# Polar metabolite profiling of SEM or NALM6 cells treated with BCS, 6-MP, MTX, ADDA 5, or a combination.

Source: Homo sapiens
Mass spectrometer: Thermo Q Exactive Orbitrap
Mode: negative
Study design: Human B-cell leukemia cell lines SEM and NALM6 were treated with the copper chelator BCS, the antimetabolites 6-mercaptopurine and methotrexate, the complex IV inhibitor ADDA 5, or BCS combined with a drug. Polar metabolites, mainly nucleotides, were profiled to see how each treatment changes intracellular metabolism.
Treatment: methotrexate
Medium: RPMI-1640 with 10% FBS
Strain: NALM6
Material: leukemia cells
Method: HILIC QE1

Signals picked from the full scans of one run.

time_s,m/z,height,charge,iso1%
450,182.988,6.0e6,-,-
452,145.014,1.8e9,1,6
452,165.041,7.1e7,-,-
452,115.004,5.5e7,1,4
452,129.020,2.7e7,1,5
452,191.020,2.7e7,1,8
452,365.054,1.5e7,1,11
452,87.009,1.3e7,-,-
452,391.033,1.2e7,1,11
452,160.991,6.9e6,-,-
463,339.075,1.8e7,1,12
463,165.041,1.7e8,1,6
463,191.020,2.0e7,1,7
463,87.009,1.3e7,-,-
463,161.009,1.1e7,-,-
463,226.997,7.6e6,1,6
463,201.052,6.8e6,1,7
466,365.054,8.0e6,-,-
466,371.020,7.5e6,1,13
468,394.966,5.5e7,1,18
468,306.986,8.5e6,1,13
468,257.982,6.7e6,1,14
471,135.030,1.3e7,-,-
471,168.013,7.5e6,-,-
476,153.997,2.4e7,-,-
476,169.014,1.2e7,1,7
476,94.981,8.5e6,-,-
476,151.004,6.6e6,-,-
476,105.019,6.3e6,-,-
478,145.062,4.9e7,1,5
478,128.035,9.4e6,1,5
482,300.040,9.5e6,1,10
484,124.007,4.4e7,-,-
484,101.025,6.8e6,-,-
484,375.038,6.6e6,1,13
484,245.972,5.8e6,-,-
486,115.004,1.2e8,1,5
486,175.016,2.4e7,1,8
487,175.032,2.2e7,-,-
487,175.013,7.1e6,-,-
489,351.058,7.0e7,1,15
489,112.988,8.1e6,-,-
490,175.025,4.1e9,1,7
492,175.033,2.5e7,1,6
495,358.047,6.5e6,-,-
497,174.017,6.3e7,-,-
497,113.025,8.6e6,-,-
497,173.009,7.6e6,-,-
497,175.038,6.0e6,-,-
499,359.043,2.7e7,-,-
499,373.039,1.9e7,-,-
499,127.004,1.7e7,1,7
499,261.073,1.0e7,1,12
499,213.982,8.6e6,-,-
499,607.939,6.9e6,1,29
499,375.038,6.0e6,-,-
503,257.982,7.6e6,1,17
508,175.025,1.5e9,-,-
508,129.020,3.0e7,-,-
508,87.009,1.3e7,-,-
508,111.009,6.5e6,1,8
509,367.052,1.9e7,1,14
510,146.046,2.8e8,1,6
510,128.035,5.8e7,1,5
510,102.056,2.6e7,1,4
510,534.124,8.9e6,1,17
510,277.057,8.5e6,1,10
510,249.062,7.9e6,1,13
510,154.999,6.0e6,-,-
515,138.020,1.9e7,-,-
515,309.019,8.8e6,1,12
515,375.038,6.3e6,1,13
515,306.986,6.0e6,-,-
523,394.966,3.7e7,1,15
523,138.020,1.6e7,1,8
523,257.982,1.3e7,1,15
523,135.030,1.3e7,1,5
523,306.986,7.5e6,1,12
523,277.057,6.8e6,1,14
523,182.059,5.9e6,-,-
527,94.981,9.4e6,-,-
527,101.025,7.1e6,-,-
529,153.997,9.2e7,-,-
529,197.987,8.9e7,1,8
529,132.030,3.4e7,1,4
531,304.061,4.9e7,1,10
531,307.065,7.2e6,-,-
532,75.009,1.2e7,-,-
534,503.056,6.4e7,1,20
534,431.077,2.5e7,1,19
534,339.960,2.4e7,1,11
534,475.067,1.7e7,1,19
534,435.079,1.1e7,1,19
534,506.059,1.1e7,1,17
534,257.982,6.8e6,-,-
534,171.007,6.5e6,-,-
534,123.999,5.8e6,-,-
540,75.009,2.0e7,1,2
542,87.009,2.0e7,-,-
542,111.009,1.3e7,-,-
547,164.057,2.8e7,1,6
550,99.009,1.1e7,-,-
553,383.048,1.4e7,1,16
553,85.030,1.3e7,-,-
553,401.058,1.3e7,-,-
553,83.014,6.5e6,-,-
555,606.076,1.4e7,1,19
555,115.004,1.0e7,1,4
555,277.944,9.3e6,1,8
555,146.022,5.8e6,1,15
556,117.019,8.4e6,1,5
558,147.030,2.0e8,1,6
558,129.020,1.9e8,1,6
558,191.020,1.7e8,1,6
558,111.009,4.6e7,1,5
558,209.031,2.9e7,1,7
558,101.025,2.1e7,1,5
558,99.009,1.6e7,1,4
558,128.036,1.5e7,-,-
558,127.004,1.2e7,-,-
558,173.009,8.2e6,1,6
559,175.025,2.2e7,-,-
559,391.033,1.9e7,1,15
559,419.069,6.0e6,1,15
561,409.044,3.3e7,1,14
561,427.054,2.7e7,1,14
561,165.041,2.1e7,1,4
561,408.048,7.8e6,-,-
561,426.058,6.7e6,-,-
563,105.019,7.3e6,-,-
564,368.009,7.9e6,1,14
572,75.009,1.2e7,-,-
573,407.028,1.6e7,1,14
574,207.015,3.1e7,1,7
574,105.019,2.8e7,-,-
574,423.023,2.5e7,1,13
574,128.035,1.5e7,-,-
574,87.009,1.3e7,-,-
574,127.004,1.1e7,-,-
574,425.039,9.7e6,1,14
574,94.981,8.2e6,-,-
574,101.025,8.0e6,-,-
574,422.027,6.1e6,-,-
576,163.025,4.4e7,1,6
579,145.014,1.0e7,-,-
579,426.955,1.0e7,1,15
579,135.030,8.7e6,-,-
590,135.030,9.2e6,-,-
592,105.019,3.3e7,1,4
592,179.056,2.3e7,1,7
592,128.035,1.4e7,-,-
592,363.002,1.1e7,1,11
592,393.013,9.7e6,1,15
592,319.012,9.4e6,1,10
592,94.981,8.4e6,-,-
593,133.014,7.2e7,1,5
593,115.004,9.8e6,1,4
603,393.013,8.7e6,1,14
614,207.015,7.3e7,1,7
614,94.981,1.0e7,-,-
616,135.030,2.7e8,1,4
617,423.023,1.3e8,1,13
617,422.027,3.1e7,-,-
617,505.989,2.2e7,1,10
617,565.049,8.4e6,1,15
617,426.023,7.2e6,-,-
621,263.476,1.0e7,-,-
621,129.020,9.1e6,-,-
630,94.981,9.1e6,-,-
630,163.025,8.9e6,1,5
640,145.014,6.6e6,-,-
645,118.999,1.8e7,1,3
645,335.007,1.2e7,1,9
647,94.981,8.4e6,-,-
650,145.014,8.9e6,1,5
650,129.020,7.8e6,-,-
651,425.039,8.4e6,1,14
651,88.988,7.0e6,-,-
656,165.041,5.6e7,1,5
656,427.054,6.3e6,1,15
658,304.996,6.0e6,1,8
660,209.031,3.0e7,1,5
661,88.988,1.7e8,1,2
663,307.012,2.5e7,1,10
663,220.940,2.3e7,1,3
663,298.917,1.3e7,-,-
663,148.955,1.2e7,-,-
663,306.016,6.6e6,-,-
669,220.940,1.3e7,1,3
674,88.988,7.5e7,-,-
679,129.020,6.5e6,-,-
690,154.015,2.8e7,1,6
690,198.004,1.6e7,1,8
690,94.981,8.6e6,-,-
690,482.962,7.0e6,1,9
690,129.019,6.4e6,-,-
697,191.020,1.4e7,1,6
708,88.988,8.1e6,-,-
708,94.981,7.8e6,-,-
710,197.987,1.7e8,1,7
710,153.997,1.4e8,1,6
710,106.996,2.9e7,1,7
710,123.999,1.8e7,1,5
721,213.982,1.0e7,1,7
736,116.983,2.5e7,1,3
769,198.004,2.5e7,-,-
783,154.015,9.9e6,-,-
810,320.063,1.1e7,1,12
810,302.052,6.4e6,1,12
911,213.982,7.4e6,1,8
918,410.961,3.3e7,1,16
1005,394.966,1.2e7,1,15
1005,94.981,8.6e6,-,-
1005,198.004,7.7e6,1,8
1010,94.981,5.9e6,-,-
